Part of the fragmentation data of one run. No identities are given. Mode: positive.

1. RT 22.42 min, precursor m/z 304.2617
strong (>30%): 287.2367 202.1311 201.1282
medium (5-30%): 269.2270 259.2430 245.2317 237.0051 189.1635 174.1006 149.1337

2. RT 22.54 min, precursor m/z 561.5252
strong (>30%): 282.2229 281.2228 280.2284
medium (5-30%): 544.4807 543.4673 526.5856 265.2139 264.2117 263.2497 246.2332

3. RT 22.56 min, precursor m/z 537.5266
strong (>30%): 419.8526 322.9151 184.0735
medium (5-30%): 478.8660 360.8398 304.9042 282.0528 281.0508 263.9025 149.0451

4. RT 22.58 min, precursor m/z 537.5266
strong (>30%): 270.2023 269.1990 268.2234
medium (5-30%): 537.5247 520.1998 519.4158
weak (<5%): 504.1580 477.4432 252.1695 251.2313

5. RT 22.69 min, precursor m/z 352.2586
strong (>30%): 335.3367 334.3866
medium (5-30%): 293.2814 282.2417
weak (<5%): 316.3832 310.3753 292.2704 275.3289 265.0974 226.2690

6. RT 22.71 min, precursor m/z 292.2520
strong (>30%): 275.2415 274.0856 174.8506 162.1642 128.1587 95.9982

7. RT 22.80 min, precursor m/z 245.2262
strong (>30%): 217.1324 189.1093 175.0506 163.0737 161.0598 149.0459 147.0400 133.0078 121.0057
medium (5-30%): 203.1355

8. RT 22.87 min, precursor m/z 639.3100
strong (>30%): 583.2490 527.1862
medium (5-30%): 639.3124 582.2466 526.1839 395.0919 394.0901 393.0871 338.0276 337.0242

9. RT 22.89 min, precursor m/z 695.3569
strong (>30%): 686.7060 678.5215 677.5212 659.7156 658.8537 657.3578 656.6550 651.6534 638.4537 610.5757

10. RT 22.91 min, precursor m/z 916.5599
strong (>30%): 637.3068 581.2437
medium (5-30%): 525.1809 393.0871
weak (<5%): 469.1158 337.0244 280.2637 263.2377 245.2265

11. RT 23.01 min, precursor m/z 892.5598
strong (>30%): 637.3066 581.2435
medium (5-30%): 525.1807 393.0870 256.2637
weak (<5%): 469.1190 337.0241

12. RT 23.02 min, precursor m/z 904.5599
strong (>30%): 637.3065 581.2437
medium (5-30%): 525.1803 393.0870
weak (<5%): 469.1155 337.0245 268.2639

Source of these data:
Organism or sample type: Homo sapiens
Mass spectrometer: LTQ Orbitrap Velos
Run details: material: Calu-3 2B4 cells; treatment: MERS-CoV expressing RFP infection; method: lipidomics, positive mode; time: 3 hours
Title: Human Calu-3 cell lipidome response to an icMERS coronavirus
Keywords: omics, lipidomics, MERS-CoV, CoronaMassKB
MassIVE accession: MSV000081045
